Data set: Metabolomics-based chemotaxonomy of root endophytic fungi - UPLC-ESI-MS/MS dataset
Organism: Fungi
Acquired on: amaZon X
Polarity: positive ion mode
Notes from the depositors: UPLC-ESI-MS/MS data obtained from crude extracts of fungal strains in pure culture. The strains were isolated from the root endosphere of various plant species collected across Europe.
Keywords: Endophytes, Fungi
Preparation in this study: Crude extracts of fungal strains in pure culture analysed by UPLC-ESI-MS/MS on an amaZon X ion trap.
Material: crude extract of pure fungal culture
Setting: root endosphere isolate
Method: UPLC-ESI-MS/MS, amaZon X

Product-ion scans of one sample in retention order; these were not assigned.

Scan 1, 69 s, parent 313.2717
mzs = [103.0517, 109.1139, 111.0486, 125.0805, 137.1157, 145.1470, 172.0597, 172.2127, 173.1779, 180.8947, 182.9911, 201.0836, 219.1466, 220.0824, 224.9281, 238.0891, 238.2414, 239.8691, 252.1143, 255.0216, 257.1139, 267.9909, 272.9283, 280.0201, 295.8337, 296.1029];
intensities = [5, 43, 3, 28, 21, 16, 14, 9, 12, 3, 28, 6, 9, 4, 15, 9, 4, 8, 3, 27, 100, 9, 15, 5, 13, 45];

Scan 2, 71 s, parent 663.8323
mzs = [331.8967, 336.1168, 338.1154, 471.3029, 495.1349, 496.1636, 551.2396, 551.7820, 552.2391, 553.1793, 607.2903, 608.2680, 647.3624];
intensities = [4, 3, 3, 4, 36, 15, 79, 2, 31, 3, 100, 33, 3];

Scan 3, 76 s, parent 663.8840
mzs = [257.2092, 334.0428, 380.0530, 445.7434, 454.0124, 495.0879, 496.1413, 551.2216, 551.7799, 552.2145, 571.9282, 593.0529, 604.2412, 607.2830, 608.3287, 610.1727, 646.1943];
intensities = [3, 3, 2, 3, 2, 27, 14, 92, 3, 34, 3, 2, 4, 100, 23, 2, 4];

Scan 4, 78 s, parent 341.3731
mzs = [102.9269, 111.1466, 121.1156, 124.1156, 124.9798, 137.0533, 149.1152, 157.0169, 162.9907, 172.9905, 195.0525, 211.0220, 226.1469, 228.0218, 247.2718, 248.1154, 264.9904, 268.0179, 280.9903, 285.1456, 285.9971, 286.1464, 289.2405, 296.8340, 304.1156, 317.8344, 322.8340, 323.0601];
intensities = [18, 29, 64, 73, 51, 50, 33, 10, 40, 43, 30, 74, 40, 18, 59, 67, 27, 10, 28, 100, 50, 28, 74, 41, 84, 44, 35, 36];

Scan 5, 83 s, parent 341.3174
mzs = [109.1187, 111.0515, 126.9554, 136.9593, 138.0530, 148.9593, 153.0533, 184.8919, 191.1779, 219.1466, 241.0526, 242.8344, 243.0887, 248.2719, 260.8966, 265.2080, 267.0540, 267.8037, 271.0528, 281.8967, 285.1312, 286.1779, 297.9265, 304.0170, 309.9906, 312.1146, 322.9902];
intensities = [26, 4, 2, 15, 27, 8, 17, 3, 9, 20, 7, 7, 12, 13, 13, 6, 14, 6, 7, 22, 100, 14, 5, 2, 26, 5, 9];

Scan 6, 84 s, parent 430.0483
mzs = [198.0844, 206.0532, 237.1556, 288.9906, 307.9835, 309.9653, 310.9813, 313.1602, 315.9283, 333.8713, 337.8437, 355.7743, 366.1157, 379.1786, 383.9052, 384.9923, 388.0934, 389.8344, 394.9817, 402.1693, 402.7357, 403.0805, 404.0543, 404.7109, 406.1583, 410.9289, 412.1519, 413.0867];
intensities = [13, 13, 12, 12, 14, 100, 20, 29, 14, 19, 15, 15, 12, 15, 40, 38, 16, 13, 28, 15, 22, 24, 18, 14, 24, 15, 84, 14];

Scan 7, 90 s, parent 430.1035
mzs = [226.0419, 239.9530, 253.9636, 257.0530, 268.9917, 309.9653, 311.0188, 313.1446, 314.0842, 329.8333, 337.9546, 342.9594, 384.8491, 392.1154, 400.9196, 401.9007, 402.2319, 402.9004, 403.4105, 403.9779, 405.7364, 406.1809, 407.1157, 410.8048, 412.0807, 412.7465, 413.1431, 424.0387];
intensities = [22, 39, 14, 13, 25, 100, 41, 25, 11, 13, 12, 15, 28, 18, 22, 11, 25, 12, 23, 19, 29, 12, 12, 12, 82, 12, 23, 26];

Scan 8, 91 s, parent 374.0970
mzs = [119.0528, 144.0238, 170.0869, 175.1087, 176.0218, 183.9421, 199.9203, 200.8656, 211.8654, 243.1154, 271.0219, 275.9908, 290.0536, 300.7712, 314.0531, 326.9607, 328.0536, 329.0844, 330.9587, 336.2130, 337.0213, 344.0869, 346.0723, 354.0841, 354.8542, 356.0262, 357.0828, 358.8372];
intensities = [4, 9, 9, 7, 5, 8, 19, 7, 6, 7, 5, 5, 16, 5, 6, 8, 4, 6, 5, 6, 5, 7, 25, 6, 11, 100, 38, 5];

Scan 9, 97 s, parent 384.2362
mzs = [158.0569, 255.1154, 302.0009, 302.9316, 319.9943, 322.0152, 322.9953, 348.0782, 364.0531, 365.9973, 366.9703];
intensities = [2, 2, 8, 2, 3, 73, 22, 4, 2, 100, 36];

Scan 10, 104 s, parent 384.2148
mzs = [192.0010, 292.9890, 301.9980, 311.9690, 321.9662, 323.0233, 347.9377, 365.9812, 367.0290];
intensities = [3, 3, 3, 2, 71, 15, 3, 100, 13];

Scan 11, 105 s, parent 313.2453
mzs = [103.0208, 109.1114, 111.0806, 128.1108, 137.0830, 141.9591, 152.0532, 174.1140, 183.9167, 187.0216, 200.0217, 205.8229, 216.0211, 221.0513, 223.0796, 239.1702, 240.0325, 256.9583, 257.2130, 268.2704, 268.9590, 292.8607, 295.7798];
intensities = [14, 37, 100, 36, 19, 34, 33, 18, 5, 50, 32, 3, 12, 16, 8, 88, 68, 86, 32, 18, 15, 11, 13];

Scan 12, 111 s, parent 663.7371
mzs = [334.0483, 334.9534, 341.1780, 354.6785, 420.9591, 495.1548, 496.1012, 521.6465, 549.2096, 551.2717, 551.8668, 552.2200, 553.2720, 587.0761, 606.8252, 607.3373, 608.3333, 625.2672, 627.4490, 635.0217, 639.6783, 653.1162, 654.3652];
intensities = [4, 4, 2, 3, 3, 20, 29, 2, 3, 83, 5, 28, 6, 3, 3, 100, 21, 2, 3, 4, 2, 2, 2];

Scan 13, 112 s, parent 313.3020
mzs = [121.0517, 125.1141, 150.9279, 159.0836, 169.0165, 172.9544, 187.2078, 239.0121, 240.0752, 257.1733, 296.3652, 299.7386, 302.0530, 303.8910];
intensities = [7, 8, 9, 14, 5, 6, 9, 100, 38, 77, 14, 7, 16, 20];

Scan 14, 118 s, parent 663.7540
mzs = [334.9294, 336.0225, 449.8077, 495.0738, 495.2386, 496.1080, 535.6780, 537.4327, 551.2394, 552.2039, 587.1091, 601.4622, 606.8694, 607.2999, 608.3046, 609.3087, 616.8970, 620.0538, 645.6937, 646.1967, 646.7718, 647.5215];
intensities = [2, 5, 3, 24, 4, 17, 2, 4, 94, 31, 5, 5, 4, 100, 32, 3, 2, 2, 3, 3, 2, 2];

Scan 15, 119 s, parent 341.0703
mzs = [109.0827, 111.1243, 122.9903, 125.0522, 136.0770, 149.1098, 153.1466, 165.0879, 187.9470, 224.2093, 225.0099, 268.2717, 269.1151, 284.1175, 293.0217, 295.9592, 317.7081, 322.7917];
intensities = [7, 54, 17, 11, 15, 33, 15, 33, 3, 41, 3, 59, 21, 100, 38, 47, 8, 2];

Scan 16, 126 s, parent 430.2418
mzs = [226.9591, 239.7594, 253.7120, 266.0844, 309.9667, 310.8587, 313.0349, 316.9905, 336.0843, 341.9910, 357.8969, 381.9282, 384.8430, 385.0552, 387.8971, 401.3119, 402.0496, 402.2682, 403.6938, 405.4247, 410.1155, 410.8969, 411.4445, 412.0576, 412.2067, 413.1101, 420.4594, 421.9942];
intensities = [20, 16, 14, 19, 100, 24, 29, 15, 26, 32, 17, 15, 19, 21, 22, 14, 30, 32, 15, 24, 17, 14, 31, 31, 14, 15, 28, 27];

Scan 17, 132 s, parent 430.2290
mzs = [202.8965, 211.9906, 266.9289, 296.0223, 298.0216, 307.9850, 309.1492, 310.0093, 310.9422, 313.2189, 315.8671, 338.9931, 339.9719, 382.0519, 383.9122, 385.0045, 396.1554, 400.1784, 402.0172, 402.7076, 403.0183, 403.1793, 406.7735, 407.1628, 411.0344, 412.0558, 413.0145, 422.0562];
intensities = [9, 9, 6, 10, 7, 11, 18, 100, 7, 14, 19, 7, 6, 15, 9, 15, 7, 6, 20, 9, 20, 6, 8, 10, 16, 29, 12, 10];

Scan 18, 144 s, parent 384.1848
mzs = [322.0034, 322.9950, 348.0797, 366.0190, 367.0070];
intensities = [12, 3, 3, 100, 27];

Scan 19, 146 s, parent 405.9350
mzs = [136.9904, 176.0843, 176.9592, 187.2019, 189.9590, 209.0219, 245.9905, 280.0260, 297.9183, 324.0125, 328.8344, 342.0654, 342.9892, 347.9022, 348.1055, 368.0853, 370.0208, 378.9279, 383.3030, 385.9729, 386.8638, 387.1021, 387.9681, 389.0456, 390.8031, 402.6649, 403.2402, 404.3045];
intensities = [6, 9, 10, 3, 7, 10, 5, 30, 6, 18, 7, 9, 5, 6, 15, 7, 7, 4, 13, 25, 4, 10, 100, 24, 8, 7, 6, 6];

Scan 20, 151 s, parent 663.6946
mzs = [298.9282, 372.6779, 384.1157, 418.8364, 495.0708, 495.2622, 496.0942, 543.8499, 551.1897, 552.2350, 553.1780, 553.8361, 573.9786, 582.8968, 600.0505, 600.2842, 601.1308, 607.2913, 607.8191, 608.1132, 608.4513, 608.8635, 615.0504, 628.2874, 633.8969, 640.9279, 643.8849, 644.1960];
intensities = [4, 3, 2, 4, 28, 5, 19, 4, 89, 29, 2, 4, 6, 4, 4, 2, 3, 100, 9, 5, 27, 4, 3, 3, 3, 3, 2, 5];

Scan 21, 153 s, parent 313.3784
mzs = [109.8957, 111.1147, 113.1073, 117.1469, 124.9577, 135.0523, 136.9808, 139.9243, 159.0804, 165.0802, 201.2388, 238.8088, 240.2076, 257.0465, 294.9610, 296.2359, 299.0223, 309.2097];
intensities = [14, 13, 7, 46, 19, 9, 15, 6, 6, 5, 15, 45, 45, 100, 41, 54, 61, 62];

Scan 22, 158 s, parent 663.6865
mzs = [330.8040, 495.1587, 496.1360, 550.7812, 551.2367, 552.2053, 574.9908, 598.9594, 604.0847, 607.2987, 607.8982, 608.3407, 611.2716, 628.0529, 631.8343, 634.2048, 643.9328, 645.1840];
intensities = [2, 20, 11, 3, 54, 28, 2, 3, 2, 100, 2, 22, 3, 5, 4, 2, 3, 5];

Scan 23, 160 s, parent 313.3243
mzs = [109.0020, 123.0918, 139.8651, 157.0217, 164.9008, 173.0533, 187.0520, 203.0847, 214.9266, 240.0519, 240.7712, 257.1061, 285.7357, 291.9178, 293.1788, 295.9854, 296.1795];
intensities = [100, 28, 23, 15, 24, 15, 12, 11, 14, 11, 3, 41, 6, 2, 16, 56, 53];

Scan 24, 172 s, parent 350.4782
mzs = [110.1151, 157.0208, 173.1780, 210.9593, 233.9554, 260.1789, 279.0815, 302.0428, 319.1464, 321.1456, 322.9167, 331.2092, 332.0046, 348.8038];
intensities = [38, 22, 71, 41, 9, 45, 14, 4, 27, 16, 6, 65, 100, 16];

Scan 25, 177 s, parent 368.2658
mzs = [124.0220, 142.0535, 189.0529, 236.9595, 267.0220, 288.1083, 301.9593, 304.0733, 305.9375, 307.9281, 313.9279, 321.8689, 332.1495, 334.0845, 349.9946, 351.0415];
intensities = [4, 4, 2, 3, 2, 4, 3, 11, 3, 3, 4, 2, 3, 3, 100, 16];

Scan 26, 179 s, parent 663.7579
mzs = [303.8656, 322.9079, 334.0720, 336.0469, 385.7108, 387.7094, 390.8046, 484.7099, 495.1192, 496.1648, 531.4594, 551.1779, 552.1587, 552.8094, 572.8656, 581.6779, 584.9596, 591.0538, 592.1464, 607.3049, 608.3651, 608.9124, 625.2724, 626.7407, 642.1193, 643.9009, 646.4116, 646.8395];
intensities = [4, 3, 4, 6, 5, 4, 5, 3, 39, 16, 5, 100, 35, 3, 4, 5, 4, 5, 3, 91, 41, 3, 6, 3, 6, 5, 4, 4];

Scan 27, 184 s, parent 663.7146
mzs = [302.9595, 325.3437, 439.9616, 450.9831, 453.9595, 455.9593, 495.0677, 496.1459, 549.2103, 550.5850, 551.2471, 552.2198, 565.0844, 599.4297, 607.3026, 607.8833, 608.3783, 610.0217, 623.7097, 625.1594, 626.1364, 630.9938, 634.1959, 643.3057, 643.8036, 646.0848, 646.9576, 647.4550];
intensities = [2, 2, 5, 3, 3, 3, 21, 18, 3, 4, 67, 16, 2, 2, 100, 4, 22, 2, 4, 3, 3, 2, 2, 3, 3, 3, 5, 4];

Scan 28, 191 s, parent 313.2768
mzs = [110.9574, 117.0104, 123.1450, 134.9906, 145.0034, 149.9785, 151.1154, 168.1158, 174.9473, 176.9823, 184.0523, 185.1780, 186.1451, 186.8984, 187.8332, 188.0096, 188.8395, 188.9901, 228.0474, 240.1062, 257.0532, 272.8298, 296.3654];
intensities = [8, 2, 11, 38, 75, 14, 23, 25, 100, 32, 6, 18, 10, 19, 50, 31, 17, 7, 15, 27, 17, 6, 19];

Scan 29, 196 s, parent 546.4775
mzs = [198.0478, 200.0040, 298.8060, 299.8669, 300.8734, 301.9041, 400.9094, 401.8339, 402.9110, 409.8540, 410.0599, 442.9097, 443.9343, 444.9654, 445.9968, 480.8249, 500.0057, 528.1013];
intensities = [2, 3, 2, 20, 20, 6, 5, 10, 6, 3, 3, 7, 2, 100, 26, 2, 2, 4];

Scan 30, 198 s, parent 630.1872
mzs = [281.9214, 299.8256, 340.9363, 358.1497, 382.7744, 384.9209, 431.7425, 455.1652, 466.8481, 467.9040, 468.9081, 477.0133, 484.8994, 486.0296, 493.8951, 520.2083, 555.3649, 557.1495, 562.3356, 582.0818, 583.9121, 595.0473, 610.1584, 610.4465, 610.9399, 611.8060, 612.1528, 613.1856];
intensities = [14, 29, 15, 12, 16, 14, 12, 19, 14, 59, 15, 12, 81, 29, 22, 13, 12, 12, 11, 10, 14, 11, 25, 14, 11, 26, 100, 39];

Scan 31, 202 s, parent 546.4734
mzs = [256.8951, 283.3034, 298.9436, 301.2073, 310.9356, 320.0380, 334.9594, 365.3030, 368.3029, 369.2098, 401.2118, 406.8969, 444.9005, 445.9915, 472.1707, 481.9890, 498.0609, 507.9147, 509.0222, 516.9280, 519.1157, 524.9597, 526.0469, 526.9662, 528.0522, 528.2338, 528.8387, 532.9596];
intensities = [22, 28, 21, 18, 17, 18, 21, 28, 43, 32, 16, 17, 100, 29, 26, 29, 17, 21, 38, 34, 21, 20, 22, 31, 43, 42, 23, 24];

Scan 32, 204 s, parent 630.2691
mzs = [322.8971, 353.1467, 404.9017, 439.7929, 454.7412, 465.0528, 468.0869, 502.8722, 510.9908, 511.7452, 512.1185, 517.8030, 537.7517, 565.3347, 568.9911, 583.9146, 585.2407, 591.9833, 595.3345, 600.2024, 609.7092, 610.0098, 610.3328, 611.0305, 611.1492, 612.2065, 613.1312, 620.7095];
intensities = [33, 48, 51, 31, 34, 25, 35, 56, 35, 43, 39, 65, 28, 28, 32, 39, 28, 72, 51, 40, 29, 37, 33, 100, 30, 100, 31, 32];

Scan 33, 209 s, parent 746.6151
mzs = [401.8401, 479.7097, 501.8617, 511.2719, 537.2407, 599.4592, 603.1217, 611.8971, 619.8983, 662.4280, 671.1157, 680.6470, 682.2755, 683.2255, 694.6213, 698.4612, 701.5530, 702.0707, 708.1194, 709.8239, 711.1033, 713.5862, 714.9283, 716.1377, 728.1474, 728.3504, 729.3031, 735.6782];
intensities = [18, 14, 15, 15, 15, 15, 11, 21, 12, 13, 17, 16, 100, 31, 17, 14, 14, 15, 12, 23, 21, 13, 15, 12, 20, 36, 13, 11];

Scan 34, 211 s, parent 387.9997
mzs = [130.0844, 152.0219, 169.9544, 201.0842, 204.0850, 209.1054, 215.9744, 217.8981, 222.9283, 227.7755, 246.0218, 254.0211, 259.0216, 268.9594, 277.9334, 289.0224, 291.2245, 292.1161, 306.0972, 309.9279, 324.0418, 342.1050, 342.9589, 352.0062, 367.9863, 368.9272, 370.0520, 371.1023];
intensities = [5, 5, 9, 8, 8, 12, 11, 13, 5, 10, 7, 8, 6, 7, 8, 9, 8, 5, 18, 6, 20, 8, 5, 24, 30, 5, 100, 18];

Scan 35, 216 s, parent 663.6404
mzs = [254.9905, 300.9280, 341.1812, 427.9907, 450.7731, 473.0382, 478.8030, 495.1088, 496.0884, 504.9910, 520.8347, 527.9297, 549.2483, 551.2463, 552.2356, 553.9281, 555.2405, 555.8970, 607.3314, 608.3528, 614.8873, 617.7106, 622.9614, 626.8823, 633.1094, 640.3032, 642.9330, 647.5187];
intensities = [3, 4, 3, 3, 6, 5, 4, 42, 12, 4, 6, 4, 6, 84, 40, 4, 4, 6, 100, 33, 5, 5, 5, 7, 15, 3, 5, 6];

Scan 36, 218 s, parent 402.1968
mzs = [156.0342, 158.9630, 196.0473, 213.9534, 215.8654, 225.9793, 231.9648, 232.9501, 241.9527, 248.8365, 257.9024, 258.8031, 273.8959, 276.0219, 284.7099, 305.9593, 337.1087, 340.7717, 341.9078, 355.9242, 364.9105, 365.1330, 366.9861, 382.0469, 382.9331, 383.9784, 385.0322, 396.3345];
intensities = [8, 7, 10, 18, 9, 13, 29, 14, 7, 13, 16, 7, 14, 10, 10, 7, 9, 7, 14, 14, 13, 18, 16, 29, 18, 100, 36, 9];

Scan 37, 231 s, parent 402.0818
mzs = [140.0161, 141.0302, 153.0613, 159.0059, 159.8969, 213.9951, 225.9775, 226.1667, 231.9539, 232.9253, 241.9281, 293.0531, 319.9326, 321.1155, 341.9907, 347.9741, 349.0217, 355.9929, 357.9905, 366.0164, 374.0826, 378.2732, 380.2738, 382.0374, 382.9339, 383.9709, 384.9808, 385.3087];
intensities = [3, 7, 5, 6, 3, 8, 11, 3, 100, 9, 3, 4, 9, 3, 3, 5, 2, 3, 3, 9, 3, 3, 3, 13, 9, 41, 5, 4];

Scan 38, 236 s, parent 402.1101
mzs = [119.0531, 140.9172, 158.9145, 167.1442, 210.0651, 222.8654, 226.0010, 231.9616, 232.8925, 245.9826, 260.9562, 264.9591, 270.1780, 300.9907, 331.0221, 360.0512, 361.9597, 365.1187, 367.1748, 368.8657, 369.9178, 381.9594, 383.0735, 383.9434, 384.3390, 384.9780, 385.2498, 385.9592];
intensities = [13, 8, 11, 12, 40, 15, 20, 69, 14, 11, 14, 8, 11, 12, 12, 25, 10, 9, 12, 10, 52, 32, 33, 100, 21, 22, 23, 11];

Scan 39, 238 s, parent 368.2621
mzs = [142.0598, 304.0720, 306.0379, 321.9733, 323.0124, 332.0853, 347.9791, 350.0198, 351.0079];
intensities = [8, 11, 3, 24, 3, 6, 2, 100, 25];

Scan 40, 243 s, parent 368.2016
mzs = [142.0510, 210.9486, 243.0220, 285.9481, 288.0565, 304.0657, 322.0647, 323.0624, 332.0573, 339.0497, 348.0218, 348.9668, 350.0308, 350.9894];
intensities = [3, 3, 4, 2, 4, 9, 19, 3, 2, 2, 7, 4, 100, 22];

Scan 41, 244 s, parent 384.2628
mzs = [123.1395, 157.8852, 158.0683, 179.0218, 194.0807, 206.9181, 209.0533, 226.0451, 265.8941, 271.0328, 290.8347, 301.9846, 303.1779, 304.1322, 304.9748, 320.0133, 321.9937, 322.9947, 323.9263, 336.0907, 338.0346, 339.0121, 348.0087, 348.8392, 364.0531, 365.0913, 365.9969, 367.0320];
intensities = [2, 12, 3, 3, 2, 3, 4, 3, 6, 5, 3, 3, 3, 2, 2, 7, 33, 9, 2, 3, 17, 5, 10, 4, 2, 2, 100, 33];

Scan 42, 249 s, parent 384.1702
mzs = [155.8963, 156.9953, 157.8904, 184.9592, 198.9591, 200.1240, 205.0041, 211.9278, 213.0727, 224.9440, 225.9578, 226.9905, 232.8653, 251.0524, 260.9594, 272.7498, 283.0848, 284.9592, 293.9594, 322.0704, 323.0364, 336.9763, 339.0843, 339.9401, 364.0448, 366.0168, 366.8866, 368.9968];
intensities = [11, 13, 17, 14, 11, 32, 26, 22, 20, 13, 21, 12, 11, 12, 11, 18, 38, 16, 17, 51, 50, 26, 18, 12, 21, 100, 17, 22];

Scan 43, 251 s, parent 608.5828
mzs = [176.7952, 333.0529, 340.0280, 353.0153, 378.9312, 380.9978, 411.9908, 422.9594, 429.8970, 448.7849, 456.7832, 501.9281, 508.0483, 522.0221, 539.3345, 542.1782, 551.2422, 552.1620, 557.8035, 561.9921, 565.3966, 566.2094, 574.0326, 588.2038, 589.1620, 590.3069, 591.1957, 592.1683];
intensities = [8, 8, 22, 7, 7, 10, 8, 8, 8, 7, 14, 10, 9, 11, 8, 8, 10, 12, 13, 8, 8, 7, 12, 25, 20, 11, 100, 19];

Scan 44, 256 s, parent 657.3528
mzs = [361.9073, 411.8881, 413.8305, 424.9485, 428.9777, 458.1196, 485.9901, 486.6782, 486.9035, 504.0209, 563.8855, 575.8669, 583.2195, 597.0340, 611.0543, 612.3401, 619.0223, 620.0453, 621.1456, 622.0762, 628.1071, 636.9020, 637.1016, 638.0960, 638.3391, 639.1314, 640.1238, 640.2928];
intensities = [2, 2, 3, 4, 5, 3, 15, 2, 2, 9, 2, 3, 4, 4, 3, 2, 3, 4, 11, 8, 2, 2, 4, 8, 3, 100, 34, 7];

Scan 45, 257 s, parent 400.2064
mzs = [156.0335, 164.0068, 170.9160, 173.9297, 193.8750, 212.9775, 214.0316, 230.0136, 232.8343, 263.7476, 266.0222, 299.8701, 322.0236, 323.0087, 324.0319, 336.9616, 338.7455, 341.0409, 342.0187, 351.8032, 355.0076, 363.9559, 364.9928, 379.7634, 380.0287, 380.9867, 381.9952, 382.9809];
intensities = [7, 6, 5, 5, 5, 6, 9, 8, 4, 7, 5, 4, 33, 10, 6, 7, 4, 27, 5, 5, 6, 6, 7, 5, 16, 18, 100, 32];

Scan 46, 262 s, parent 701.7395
mzs = [248.9897, 344.1110, 362.0316, 363.0748, 380.0892, 413.0103, 457.1108, 458.1468, 473.8628, 475.1750, 475.3321, 476.2010, 493.2601, 509.0251, 525.9652, 527.0361, 570.2897, 571.2180, 588.3321, 589.3158, 659.3747, 664.9788, 681.1331, 682.0587, 683.4108, 684.4244, 685.3981, 699.4160];
intensities = [9, 22, 49, 12, 16, 10, 57, 24, 9, 54, 9, 34, 12, 10, 11, 6, 37, 16, 91, 42, 7, 6, 6, 19, 100, 82, 14, 7];

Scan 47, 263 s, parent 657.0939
mzs = [266.8823, 320.8999, 356.8522, 410.8972, 411.8498, 413.0124, 414.0053, 464.0844, 486.0158, 495.7632, 509.0347, 535.4703, 546.9635, 549.0176, 564.9791, 568.0558, 576.1468, 582.1334, 583.1771, 610.1504, 619.0862, 620.7183, 621.1893, 628.1620, 637.0483, 637.9298, 639.1352, 640.1688];
intensities = [6, 8, 5, 11, 9, 100, 7, 5, 20, 5, 7, 6, 6, 10, 5, 5, 5, 13, 5, 6, 4, 5, 10, 5, 7, 5, 36, 21];

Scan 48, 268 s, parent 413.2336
mzs = [157.0175, 184.8557, 243.9652, 278.9213, 309.0177, 323.0121, 324.0157, 346.9612, 352.9888, 367.9655, 378.0019, 379.8989, 392.9069, 393.0893, 394.0452, 394.9575, 395.9206];
intensities = [9, 6, 22, 2, 2, 100, 10, 4, 5, 2, 4, 2, 7, 2, 11, 37, 16];

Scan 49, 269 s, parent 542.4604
mzs = [237.8435, 253.8808, 265.9976, 266.9413, 268.9456, 281.9167, 296.9908, 299.8984, 315.8318, 316.9904, 352.7717, 418.4237, 418.8872, 419.4336, 453.4280, 454.0080, 454.9228, 467.9974, 469.9095, 471.9242, 495.9691, 505.9260, 522.0363, 523.1279, 524.0715, 525.0258, 525.9745, 531.0222];
intensities = [10, 12, 10, 52, 25, 14, 100, 16, 16, 14, 14, 11, 16, 16, 11, 52, 19, 15, 15, 11, 20, 25, 36, 19, 31, 18, 15, 14];

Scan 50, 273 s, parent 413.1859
mzs = [156.9786, 184.9785, 250.9748, 322.9807, 324.0308, 346.9592, 347.9684, 350.9831, 376.9183, 394.9748, 395.9761];
intensities = [2, 4, 3, 42, 6, 15, 5, 2, 3, 100, 18];

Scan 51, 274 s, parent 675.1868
mzs = [343.9309, 399.8588, 414.8942, 415.9353, 442.8958, 443.8758, 444.9128, 445.9247, 496.0384, 496.8401, 511.0358, 511.9757, 513.0956, 524.0906, 525.1218, 583.1564, 584.1382, 585.1147, 586.1128, 608.1020, 609.0886, 614.9533, 627.8348, 638.0093, 639.2022, 654.7966, 656.1275, 657.1871];
intensities = [14, 6, 7, 11, 6, 55, 100, 20, 14, 6, 7, 14, 13, 7, 6, 11, 89, 93, 25, 33, 11, 6, 6, 11, 7, 6, 89, 38];
